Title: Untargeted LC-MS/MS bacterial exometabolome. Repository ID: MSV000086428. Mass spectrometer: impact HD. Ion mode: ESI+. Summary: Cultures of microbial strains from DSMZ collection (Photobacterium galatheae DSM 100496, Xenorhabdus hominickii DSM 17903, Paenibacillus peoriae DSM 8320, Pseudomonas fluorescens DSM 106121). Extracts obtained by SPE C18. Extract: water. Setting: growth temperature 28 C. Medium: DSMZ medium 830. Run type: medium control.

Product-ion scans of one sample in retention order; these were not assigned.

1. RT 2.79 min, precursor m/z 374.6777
Product m/z	244.1434	167.0496	185.0621	217.1085	147.0780	233.0728	215.1130	129.0633	86.0481	226.1309	243.1123	245.1456	130.0480	70.0134	245.1071	197.1018	102.0109	140.0343
rel_int	10000	8472	4497	3171	2991	2474	1718	1565	1366	1365	1324	1207	1161	1096	1042	1035	944	896

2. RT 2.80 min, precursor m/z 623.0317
Product m/z	623.0316	540.0026	477.9837	558.0145	475.9867	393.9604	455.9789	415.9636	413.9675	331.9388	541.0056	351.9463	353.9432	289.9245	457.9756
rel_int	10000	8474	3114	2631	1847	1463	1460	1212	1172	868	766	543	438	408	386

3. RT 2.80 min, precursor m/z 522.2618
Product m/z	128.0684	227.1518	185.1354	230.1161	198.0855	86.0489	255.1494	148.0238	213.1334	110.0286	311.1815	212.1036	247.1081	248.1285	120.0411	114.0502	129.0709	402.2112
rel_int	10000	7852	4019	3545	3279	3223	3120	2954	2524	2289	2268	2252	2208	2200	1907	1691	1626	1589

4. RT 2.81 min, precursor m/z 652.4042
Product m/z	244.1074	440.2422	310.1971	169.1020	245.1105	213.1340	197.1010	147.0414	185.1354	409.2714	441.2460	227.0776	311.2002	381.2740	70.0127	337.0909	214.1367	246.1132
rel_int	10000	1492	1466	1450	1266	1210	1086	895	650	494	394	341	310	245	243	213	185	175

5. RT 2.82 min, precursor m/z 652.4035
Product m/z	244.1069	310.1970	169.1022	245.1105	213.1338	440.2433	197.1005	147.0415	185.1354	441.2460	409.2706	227.0784	337.0903	311.1990	381.2756	70.0130	214.1378	343.1851
rel_int	10000	1696	1523	1334	1254	1238	1087	833	715	417	414	340	325	314	294	254	196	191

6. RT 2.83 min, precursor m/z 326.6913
Product m/z	244.1066	147.0412	185.1352	169.1024	130.0108	70.0127	213.1351	227.0780	86.0483	197.1003	72.0294	167.0500	211.1161	245.1109	83.9967	310.1939	110.0292	214.1370
rel_int	10000	5107	4480	3767	2708	2522	2452	2444	1766	1519	1478	1478	827	825	821	748	542	526

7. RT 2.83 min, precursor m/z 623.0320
Product m/z	623.0318	540.0024	477.9825	558.0140	475.9884	455.9801	393.9604	413.9680	415.9636	541.0071	331.9384	351.9460	457.9763	289.9250
rel_int	10000	7786	3158	2926	1805	1434	1416	1005	1004	919	714	647	449	411

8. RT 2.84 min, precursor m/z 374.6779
Product m/z	243.1118	215.1138	197.1007	86.0485	132.0646	244.1433	102.0112	167.0495	244.1143	216.1172	185.0623	198.1039	261.1243	217.1096	70.0138	83.9962	129.0641	225.0994
rel_int	10000	9121	6470	5737	2250	2119	1548	1404	1289	1039	880	754	682	632	605	584	578	502

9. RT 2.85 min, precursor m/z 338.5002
Product m/z	110.0289	244.1432	147.0776	70.0132	129.0638	84.0325	217.1087	266.1411	130.0481	120.0398	313.1698	184.0793	226.1042	155.0582	226.1287	245.1467	240.1063	104.0091
rel_int	10000	6772	3491	2705	2383	2279	1951	1744	1660	1337	1053	934	933	887	872	865	840	800

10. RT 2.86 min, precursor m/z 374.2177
Product m/z	86.0487	197.1014	215.1136	243.1123	132.0635	102.0111	83.9963	167.0495	198.1041	244.1426	244.1153	129.0253	129.0656	225.0992	70.0134	110.0286	292.9727	217.1094
rel_int	10000	7173	6704	6558	3828	2131	1915	1422	1284	1140	1018	812	744	720	678	658	616	592

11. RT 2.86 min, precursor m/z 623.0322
Product m/z	623.0319	540.0026	558.0143	477.9832	455.9805	475.9874	393.9604	413.9678	415.9636	541.0065	331.9370	351.9469	289.9252	457.9769	353.9431
rel_int	10000	8521	2885	2807	1575	1517	1506	1152	950	892	857	690	486	406	401

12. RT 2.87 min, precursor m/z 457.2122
Product m/z	178.0563	136.0382	110.0295	121.0242	337.1624	160.0424	129.0638	280.1030	179.0608	373.1649	137.0428	86.0489	150.0537	295.1551	187.0472	128.0696	298.1164	156.0341
rel_int	10000	5386	1528	1420	1371	1089	986	899	891	832	789	737	621	611	609	573	511	480

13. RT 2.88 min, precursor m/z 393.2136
Product m/z	128.0685	114.0499	273.1616	230.1153	86.0490	309.1648	216.0985	129.0715	231.1473	212.1015	160.0641	164.0752	227.1522	100.0679	72.0294	156.0326	198.0854	150.0568
rel_int	10000	3784	2460	1917	1714	1103	971	838	769	539	506	464	463	460	456	428	402	373

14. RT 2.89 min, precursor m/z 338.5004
Product m/z	110.0293	244.1438	147.0779	129.0640	70.0132	130.0480	84.0328	266.1409	217.1077	120.0408	313.1714	245.1466	248.1288	226.1301	226.1055	240.1080	155.0598	111.0324
rel_int	10000	8638	3789	2795	2542	2386	2166	2085	1879	1290	1270	1082	1053	1042	991	847	820	770

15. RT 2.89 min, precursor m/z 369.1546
Product m/z	210.0502	166.0540	96.9836	325.1611	120.0413	167.0570	211.0535	70.0137	164.0379	112.9808	110.0287	148.0412	279.1543	165.0457	122.0575	182.0900	181.1052	138.0553
rel_int	10000	8604	1876	1553	1157	984	758	562	555	546	518	506	473	455	384	372	369	261

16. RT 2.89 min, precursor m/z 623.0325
Product m/z	623.0319	540.0027	477.9837	558.0135	455.9813	475.9879	393.9594	415.9632	413.9660	331.9403	541.0071	351.9470	289.9242
rel_int	10000	7916	3128	2879	1660	1557	1531	1161	1037	842	662	548	415

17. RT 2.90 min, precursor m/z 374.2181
Product m/z	86.0488	197.1014	215.1127	243.1122	110.0290	132.0650	83.9956	102.0115	129.0656	149.0255	147.0761	70.0127	84.0324	166.0555	297.9725	231.1003	130.0486	292.9694
rel_int	10000	5249	4932	4700	4219	4062	2588	2428	2363	1764	1320	1268	1191	1108	1069	1037	1024	998

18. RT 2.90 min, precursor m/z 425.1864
Product m/z	112.0338	146.0279	305.1338	110.0285	232.0953	389.1610	70.0130	214.0818	84.0326	263.1208	128.0686	269.0900	381.1220	196.0677	390.1663	306.1346	104.0098	147.0295
rel_int	10000	6318	4785	4392	4265	3496	2423	2325	2006	1995	1945	1582	1426	1219	1212	1099	1074	1027

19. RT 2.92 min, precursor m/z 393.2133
Product m/z	114.0499	128.0685	273.1618	216.0983	86.0487	230.1152	309.1653	231.1471	150.0571	174.0814	72.0291	129.0720	115.0538	198.0841	347.1437	164.0723	227.1509	212.1015
rel_int	10000	8242	3762	3142	2151	1815	1604	1428	1036	955	841	760	667	657	639	617	617	605

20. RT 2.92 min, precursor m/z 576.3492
Product m/z	223.1311	251.1289	211.1183	183.1195	326.1930	110.0290	576.3498	178.1036	461.2816	224.1340	229.1318	116.0291	252.1321	212.1213	138.0299	184.1235	327.1963	439.2833
rel_int	10000	7871	7358	5620	4089	3560	2183	1627	1367	1326	1304	1283	1225	879	848	773	672	552

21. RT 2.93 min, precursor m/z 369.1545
Product m/z	210.0501	166.0541	96.9830	325.1608	211.0536	120.0405	70.0132	167.0586	164.0371	112.9813	138.0550	279.1547	181.1030	122.0570	165.0462	192.0387	326.1641	148.0405
rel_int	10000	8394	1881	1875	1129	853	659	651	563	545	512	457	448	446	413	396	230	226

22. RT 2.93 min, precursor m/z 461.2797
Product m/z	110.0288	223.1314	251.1285	178.1037	235.0946	325.1591	231.1002	166.0549	83.9965	70.0123	266.1042	183.1199	155.0579	224.1307	129.0627	369.1549	86.0497	104.0096
rel_int	10000	5146	3354	3103	2273	1749	1458	1299	1250	1230	1127	1111	1107	1067	1057	1052	1018	929

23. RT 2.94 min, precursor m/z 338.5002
Product m/z	110.0290	244.1436	147.0776	129.0636	70.0131	84.0327	130.0480	217.1078	266.1416	120.0404	248.1286	226.1302	313.1706	245.1474	240.1062	155.0585	226.1050	245.1073
rel_int	10000	6802	2817	2546	2391	1794	1777	1709	1555	1300	1006	946	942	915	851	804	701	698

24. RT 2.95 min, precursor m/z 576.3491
Product m/z	223.1308	251.1286	211.1182	183.1195	326.1931	110.0290	576.3485	178.1041	116.0293	224.1333	229.1311	461.2797	252.1321	212.1213	327.1953	138.0298	184.1227	439.2825
rel_int	10000	7988	7080	5820	3528	3291	1813	1602	1346	1268	1196	1161	1097	939	703	688	676	456

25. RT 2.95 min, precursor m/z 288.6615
Product m/z	110.0291	223.1310	178.1036	251.1293	116.0299	70.0134	86.0493	224.1341	111.0325	206.1020	252.1322	138.0290	179.1072	183.1201	234.1011	155.0590	95.0150	83.0126
rel_int	10000	7256	3589	3589	3315	1461	988	716	601	576	523	518	360	263	260	246	245	198

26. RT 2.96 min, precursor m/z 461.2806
Product m/z	110.0290	251.1303	223.1319	266.1047	70.0138	178.1029	155.0584	229.0944	183.1196	86.0478	129.0632	101.0262	84.0334	235.0960	115.0463	300.0945	330.1799	104.0095
rel_int	10000	2661	2466	1954	1622	1606	1525	1514	1350	1339	1323	1295	1230	1203	1160	1160	1089	1072

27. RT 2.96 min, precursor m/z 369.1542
Product m/z	166.0540	210.0499	96.9834	110.0301	325.1602	120.0407	167.0573	112.9832	164.0379	182.0888	181.1068	168.0731	148.0414	138.0563	165.0471	164.0757	212.0683	111.0298
rel_int	10000	8784	1899	1565	1176	1039	839	627	584	562	509	493	475	441	398	396	389	382

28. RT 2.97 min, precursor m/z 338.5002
Product m/z	110.0289	244.1437	147.0777	129.0638	70.0133	217.1077	84.0325	130.0480	120.0403	266.1408	226.1304	155.0590	226.1046	245.1458	240.1064	313.1712	184.0789	248.1290
rel_int	10000	6685	3135	2844	2556	1918	1888	1830	1593	1460	1039	1004	984	949	922	894	817	785

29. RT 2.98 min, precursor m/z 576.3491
Product m/z	223.1308	251.1283	211.1183	183.1199	110.0291	326.1926	576.3483	116.0296	178.1030	252.1308	224.1346	461.2812	229.1326	212.1214	138.0288	327.1965	184.1233	324.2127
rel_int	10000	7754	6958	5923	4331	3574	1945	1552	1458	1353	1331	1208	1187	1118	896	787	764	515

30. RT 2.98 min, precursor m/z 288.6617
Product m/z	110.0289	223.1315	178.1039	251.1285	116.0291	70.0133	86.0482	138.0285	224.1343	111.0315	179.1058	206.1039	183.1181	95.0153	155.0595	92.9992	252.1343	234.1017
rel_int	10000	5850	4080	2869	2837	1193	1111	1044	612	504	478	468	325	271	256	235	220	205

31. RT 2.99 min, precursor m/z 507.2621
Product m/z	244.1435	110.0285	129.0646	507.2600	266.1406	395.1953	147.0777	371.6817	70.0127	377.1815	226.1316	248.1293	84.0327	498.2446	229.1313	488.2839	278.1294	130.0472
rel_int	10000	7324	3445	2983	2620	2162	1931	1823	1522	1206	1191	1160	1121	1110	959	906	875	859

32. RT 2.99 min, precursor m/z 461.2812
Product m/z	110.0286	235.0945	155.0593	244.1436	70.0130	226.0867	266.1060	86.0475	83.9955	456.2559	251.1238	229.0923	266.1384	129.0633	212.0650	339.1956	186.0559	458.2846
rel_int	10000	1753	1302	1276	1157	1019	999	959	928	912	806	782	770	734	715	679	643	643

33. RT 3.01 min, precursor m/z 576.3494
Product m/z	223.1306	251.1293	211.1178	183.1199	110.0289	326.1928	229.1317	576.3494	116.0294	178.1035	224.1347	252.1319	461.2814	212.1219	217.0931	314.1578	327.1940	70.0128
rel_int	10000	7104	7065	5112	4490	3174	2030	1752	1726	1606	1427	1420	1342	1042	1009	909	798	716

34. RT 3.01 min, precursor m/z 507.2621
Product m/z	244.1445	110.0295	129.0644	507.2645	229.1301	147.0764	266.1438	217.1094	226.1303	395.1917	70.0141	377.1785	84.0335	391.2231	130.0477	150.0231	245.1470	371.6769
rel_int	10000	6519	3467	3267	2180	2081	2062	2024	1855	1635	1444	1365	1216	1151	1132	1124	1017	991

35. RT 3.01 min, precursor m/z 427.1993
Product m/z	162.0583	120.0407	110.0290	134.0594	307.1509	265.1351	163.0623	269.0855	343.1509	264.1035	114.0509	105.0267	70.0128	144.0433	198.0632	266.1079	397.1551	246.0893
rel_int	10000	5532	2029	1390	1327	1139	1077	946	852	784	754	750	730	724	598	568	458	397

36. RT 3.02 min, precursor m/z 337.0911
Product m/z	110.0292	244.1434	70.0132	129.0637	147.0777	84.0326	130.0480	120.0406	217.1089	266.1418	155.0587	248.1279	111.0323	226.1315	139.0860	92.9986	245.1456	313.1715
rel_int	10000	3047	2148	2097	2013	1831	1426	1207	964	932	734	688	571	545	523	512	511	511

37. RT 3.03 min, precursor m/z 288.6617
Product m/z	110.0291	223.1306	116.0289	178.1029	70.0130	251.1322	138.0298	129.0634	86.0476	112.0408	224.1334	156.0442	176.9715	252.1326	166.0316	183.1180	209.0541	235.0983
rel_int	10000	7144	3293	3154	2798	2460	957	781	694	570	490	486	427	427	423	391	383	383

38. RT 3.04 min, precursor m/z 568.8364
Product m/z	230.0901	468.2383	226.0943	213.0617	231.0920	339.1884	70.0133	133.0236	129.0637	469.2438	86.0493	243.1164	198.0974	228.1486	553.3331	329.1678	453.2782	440.2452
rel_int	10000	2362	1528	1212	1185	1014	747	627	567	454	333	329	308	263	251	209	184	180

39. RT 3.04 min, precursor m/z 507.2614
Product m/z	229.1313	244.1440	110.0296	507.2630	136.0391	129.0620	249.1371	266.1409	147.0777	84.0325	217.1063	226.1317	230.1335	245.1475	70.0133	377.1856	86.0499	226.0930
rel_int	10000	4053	3438	1763	1754	1647	1448	1427	1392	1038	806	789	767	619	617	558	550	511

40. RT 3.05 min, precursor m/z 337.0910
Product m/z	110.0290	244.1436	147.0780	129.0634	70.0131	84.0324	130.0482	120.0407	266.1415	217.1078	155.0587	139.0871	313.1716	248.1284	245.1455	249.1128	240.1077	226.1311
rel_int	10000	3438	2162	2150	2117	2089	1711	1516	1021	849	624	624	616	552	527	510	504	481

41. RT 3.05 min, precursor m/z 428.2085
Product m/z	162.0584	380.1590	110.0291	397.1569	269.0852	307.1501	217.0938	302.1271	70.0133	235.0969	120.0398	266.1052	366.1616	231.0985	363.1654	104.0099	101.0248	155.0586
rel_int	10000	4863	4429	4116	3962	2996	2588	2549	2522	2314	2295	2148	2041	1954	1902	1862	1848	1808

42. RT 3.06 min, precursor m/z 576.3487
Product m/z	223.1310	211.1174	251.1282	183.1194	110.0288	326.1949	229.1310	217.0935	576.3505	314.1537	178.1056	461.2787	224.1341	252.1315	266.1071	212.1237	138.0294	184.1227
rel_int	10000	9351	7720	6304	4751	2910	2649	2590	2109	2075	2006	1615	1576	1169	1096	952	859	825

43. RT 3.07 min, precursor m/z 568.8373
Product m/z	230.0897	468.2401	226.0936	213.0606	339.1888	231.0918	70.0133	129.0646	469.2449	133.0218	243.1125	86.0486	186.0937	84.0316	284.1060	440.2390	183.1204	453.2771
rel_int	10000	2275	1869	1564	1339	1256	825	723	717	404	401	399	331	328	317	278	259	256

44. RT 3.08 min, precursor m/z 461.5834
Product m/z	110.0292	456.2565	235.0945	229.0951	118.0451	158.0618	183.0837	226.0937	84.0323	266.1038	456.7606	138.0297	101.0260	310.1221	231.0993	155.0577	278.1289	442.2607
rel_int	10000	2966	2510	2268	2052	1841	1831	1649	1399	1321	1311	1227	1223	1193	1183	972	933	928

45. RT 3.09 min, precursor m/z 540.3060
Product m/z	215.1146	200.1125	70.0125	537.2972	155.0835	228.1098	308.1794	409.2368	201.1172	183.0840	216.1181	86.0478	426.2593	195.0853	129.0639	116.0291	141.0659	169.1023
rel_int	10000	6880	1680	1561	1543	1394	1305	1302	1191	1124	1033	846	844	795	745	702	673	670

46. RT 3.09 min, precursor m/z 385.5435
Product m/z	110.0288	266.1043	70.0134	315.1375	235.0963	86.0487	183.1204	259.1170	83.9975	363.1621	249.0765	111.0310	231.1013	330.1781	130.0112	155.0579	217.0927	101.0268
rel_int	10000	3816	3186	2098	1927	1472	1400	1400	1292	1234	1208	1191	1171	1150	1121	1121	1058	953

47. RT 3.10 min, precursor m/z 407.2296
Product m/z	128.0686	230.1136	86.0492	287.1796	129.0709	110.0299	323.1832	245.1637	174.0818	164.0754	120.0401	100.0664	70.0136	83.9954	231.1190	132.0684	194.0900	288.1815
rel_int	10000	2646	2052	1609	1176	1069	983	888	482	443	428	399	397	339	339	315	315	308

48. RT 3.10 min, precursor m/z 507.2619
Product m/z	244.1448	110.0294	507.2655	266.1409	147.0779	129.0636	395.1945	229.1330	70.0138	217.1068	84.0326	231.1016	337.0884	377.1826	371.6796	245.1066	226.1288	245.1444
rel_int	10000	9331	4424	3364	3247	2966	1945	1890	1807	1614	1454	1353	1270	1256	1224	1219	1096	1031

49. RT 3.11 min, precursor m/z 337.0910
Product m/z	110.0292	244.1436	129.0637	70.0133	147.0776	84.0325	130.0479	120.0407	266.1424	217.1081	155.0593	111.0318	139.0864	313.1714	248.1286	83.0119	226.1289	231.1004
rel_int	10000	3367	2367	2250	2208	2004	1470	1255	1125	970	844	707	623	588	515	475	444	441

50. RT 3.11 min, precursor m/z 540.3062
Product m/z	215.1128	200.1128	409.2385	228.1089	116.0295	183.0853	211.1200	86.0490	308.1809	155.0833	537.2999	70.0134	316.1729	141.0641	227.0800	391.2318	169.1026	201.1151
rel_int	10000	6724	1570	1539	1406	1338	1334	1243	1239	1106	1015	977	889	851	806	779	703	657

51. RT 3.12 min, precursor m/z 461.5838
Product m/z	110.0291	229.0960	129.0639	226.0960	235.0950	456.2638	70.0138	183.0839	158.0613	118.0454	83.9957	102.0097	456.7616	183.1210	231.1003	330.1756	458.2823	266.1029
rel_int	10000	2324	2311	2172	2106	1935	1909	1880	1741	1526	1193	1139	1077	1022	1014	964	898	880

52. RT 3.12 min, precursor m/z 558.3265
Product m/z	263.1207	360.1796	361.1832	264.1236	70.0128	110.0294	244.1459	171.1167	86.0492	129.0658	200.1154	296.1830	120.0372	199.1180	265.1210	438.2048	197.0976	366.1723
rel_int	10000	9937	2517	1779	1176	1154	902	786	693	561	554	432	428	393	380	374	355	355

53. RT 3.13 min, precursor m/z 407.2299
Product m/z	128.0682	287.1788	230.1159	86.0484	129.0697	110.0291	70.0131	245.1649	120.0392	174.0819	212.1031	323.1833	129.0161	164.0740	84.0321	156.0677	156.0401	84.9815
rel_int	10000	1926	1600	981	953	859	691	624	549	533	507	498	438	360	351	303	287	267

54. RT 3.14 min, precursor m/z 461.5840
Product m/z	110.0286	235.0954	229.0944	456.7608	83.9961	226.0954	456.2602	183.0811	102.0114	118.0457	70.0130	442.2647	72.0299	129.0641	373.7298	330.1793	86.0490	442.7601
rel_int	10000	3457	2756	2434	2130	2015	1887	1753	1703	1693	1528	1422	1376	1349	1266	1215	1174	1026

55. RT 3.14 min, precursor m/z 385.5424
Product m/z	110.0293	70.0131	235.0953	266.1030	259.1143	363.1680	315.1344	84.0333	101.0269	130.0106	244.1112	155.0558	183.1222	129.0653	83.9964	249.0771	217.0931	231.1007
rel_int	10000	2502	1962	1917	1663	1439	1290	1044	1022	906	895	891	891	850	824	720	663	656

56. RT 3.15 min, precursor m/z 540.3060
Product m/z	215.1144	200.1124	110.0300	116.0282	308.1781	155.0849	391.2237	227.0777	120.0385	129.0623	537.2939	228.1081	309.1856	70.0110	86.0487	379.6719	313.1334	409.2390
rel_int	10000	6304	2177	2050	2004	1554	1298	1263	1197	1191	1080	1030	969	952	902	880	835	818

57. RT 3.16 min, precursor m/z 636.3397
Product m/z	233.1050	261.1036	376.1763	233.1421	261.1389	279.1165	234.1086	120.0409	116.0297	262.1065	377.1817	136.0393	358.2012	70.0132	234.1443	280.1183	493.2785	379.1897
rel_int	10000	6538	3633	2117	1970	1874	1600	1564	1257	1153	917	887	617	607	511	329	294	293

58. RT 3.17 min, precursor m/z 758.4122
Product m/z	344.1688	588.3024	227.0783	345.1716	245.1057	217.1089	589.3067	268.1464	491.2468	758.4117	387.2293	199.0811	659.3418	415.2250	229.0942	247.1076	326.1574	228.0833
rel_int	10000	3347	2332	2150	1494	1451	1283	933	827	735	595	590	542	475	457	447	361	329

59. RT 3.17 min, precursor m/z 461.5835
Product m/z	110.0288	229.0929	183.0818	442.2632	456.2573	235.0949	458.2812	226.0954	83.9948	86.0492	330.1736	70.0131	311.1418	129.0632	456.7577	338.1194	399.7157	118.0460
rel_int	10000	2549	1542	1390	1351	1306	1306	1190	1088	1060	955	867	853	804	765	727	727	709

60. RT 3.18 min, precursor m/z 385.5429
Product m/z	110.0290	231.1018	235.0982	70.0132	259.1147	266.1053	155.0583	183.1196	363.1659	227.0782	244.1072	217.0900	129.0645	330.1803	101.0277	315.1385	207.0970	111.0330
rel_int	10000	2517	2229	2139	1886	1826	1753	1620	1611	1256	1239	1089	1068	1068	862	797	763	754

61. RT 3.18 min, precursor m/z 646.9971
Product m/z	428.2068	331.1484	337.0920	323.1574	266.1042	120.0406	363.1656	616.8307	429.2077	230.0918	419.7167	226.0941	405.7109	235.0979	195.0859	573.3123	395.2176	468.2409
rel_int	10000	4417	2732	2367	2358	2213	2206	2009	2004	1960	1760	1619	1611	1562	1550	1422	1394	1366

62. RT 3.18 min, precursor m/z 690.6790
Product m/z	428.2079	331.1465	229.1314	120.0413	429.2086	395.2188	380.1634	397.1551	212.1129	226.0948	673.3391	323.1574	485.2297	682.3533	682.8591	623.8156	269.0888	278.1310
rel_int	10000	4089	3110	2871	2800	2177	2001	1917	1777	1752	1703	1637	1600	1494	1454	1425	1340	1340

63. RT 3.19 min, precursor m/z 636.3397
Product m/z	233.1052	261.1030	376.1754	233.1418	279.1148	261.1381	120.0404	234.1072	262.1065	116.0289	70.0133	377.1768	136.0371	358.2026	86.0493	280.1158	262.1457	359.2036
rel_int	10000	7266	3977	2842	2377	2321	1844	1715	1710	1659	1483	1194	1030	636	573	543	423	392

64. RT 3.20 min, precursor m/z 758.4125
Product m/z	344.1685	588.3026	345.1717	227.0793	217.1083	245.1064	199.0807	268.1476	758.4158	589.3063	491.2473	471.2183	387.2315	247.1075	229.0928	415.2252	70.0133	492.2498
rel_int	10000	3745	2205	2203	2026	1344	1063	991	861	682	565	561	558	492	461	374	350	314

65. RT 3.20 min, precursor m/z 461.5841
Product m/z	110.0294	235.0957	229.0952	226.0959	456.7600	83.9961	456.2573	183.0832	129.0639	118.0457	399.7090	102.0106	111.0322	86.0500	231.0977	338.1209	115.0451	198.0965
rel_int	10000	2861	2717	2502	2406	2242	2188	1746	1687	1409	1294	1276	1212	1158	1153	1144	1108	1103

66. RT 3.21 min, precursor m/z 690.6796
Product m/z	428.2067	331.1467	120.0418	226.0932	269.0883	682.3527	229.1315	397.1545	323.1583	380.1609	673.3430	429.2090	485.7389	485.2396	682.8517	212.1139	278.1301	251.1297
rel_int	10000	4390	2310	2297	1833	1777	1766	1707	1577	1571	1548	1471	1388	1338	1296	1263	1028	969

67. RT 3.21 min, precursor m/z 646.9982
Product m/z	428.2057	331.1456	337.0910	120.0405	323.1585	363.1639	266.1055	419.7126	429.2061	226.0935	395.2197	278.1314	617.3322	616.8327	607.8265	558.2870	195.0846	314.1221
rel_int	10000	4189	3232	3206	2690	2625	2485	2411	2322	2285	2035	2020	1750	1663	1639	1621	1611	1593

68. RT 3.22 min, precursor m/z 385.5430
Product m/z	110.0288	266.1031	70.0136	231.0983	259.1171	235.0973	86.0497	129.0636	183.1210	155.0590	83.9968	130.0120	363.1632	249.0816	226.0808	182.0887	217.0954	155.0826
rel_int	10000	3044	2678	2059	1964	1959	1566	1332	1332	1284	1272	1207	1168	1051	999	787	761	744

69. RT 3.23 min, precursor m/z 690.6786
Product m/z	428.2054	331.1490	229.1321	429.2104	323.1567	120.0409	380.1611	397.1550	251.1307	212.1140	269.0871	485.2321	673.3418	439.2855	226.0918	278.1308	195.0852	526.2639
rel_int	10000	4585	3120	2542	2404	2009	1915	1758	1708	1664	1613	1545	1492	1456	1313	1276	1267	1237

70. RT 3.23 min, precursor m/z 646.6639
Product m/z	428.2077	331.1478	323.1538	266.1048	616.8301	120.0401	419.7140	226.0953	429.2106	617.3329	337.0896	278.1309	420.2116	628.2937	558.2904	195.0828	212.1127	607.8307
rel_int	10000	3650	2910	2815	2747	2664	2549	2214	2070	2009	1971	1747	1617	1560	1495	1442	1385	1256

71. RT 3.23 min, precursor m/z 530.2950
Product m/z	229.1305	155.0481	127.0476	70.0130	230.1342	110.0285	120.0418	156.0494	183.1189	395.1931	227.0791	302.1289	116.0272	129.0635	84.0330	266.1357	245.1069	226.1307
rel_int	10000	4822	3330	1849	1719	1388	998	776	756	754	751	710	692	670	656	553	523	518

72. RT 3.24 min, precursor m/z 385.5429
Product m/z	110.0286	266.1038	155.0585	129.0649	86.0486	231.1008	130.0116	183.1190	235.1015	249.0772	70.0128	147.0418	363.1639	227.0789	101.0265	84.0330	217.0904	83.9966
rel_int	10000	2188	1565	1454	1377	1365	1207	1157	1122	1019	957	815	804	796	792	742	723	699

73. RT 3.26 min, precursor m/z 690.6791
Product m/z	229.1311	428.2079	331.1457	429.2071	120.0400	323.1560	380.1625	269.0872	251.1290	485.2325	397.1560	226.0942	217.0583	223.1295	526.2630	70.0136	395.2205	673.3425
rel_int	10000	7734	4409	2715	2415	2274	1964	1892	1835	1753	1698	1660	1642	1519	1481	1453	1423	1418

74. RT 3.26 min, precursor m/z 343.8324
Product m/z	110.0292	223.1312	251.1298	70.0131	229.1308	178.1044	244.1423	163.0433	129.0632	84.0323	217.1077	183.1191	224.1364	120.0404	214.1043	129.0170	130.0476	116.0308
rel_int	10000	5278	4170	3337	2202	1643	1506	1156	1154	963	959	919	917	878	832	807	798	711
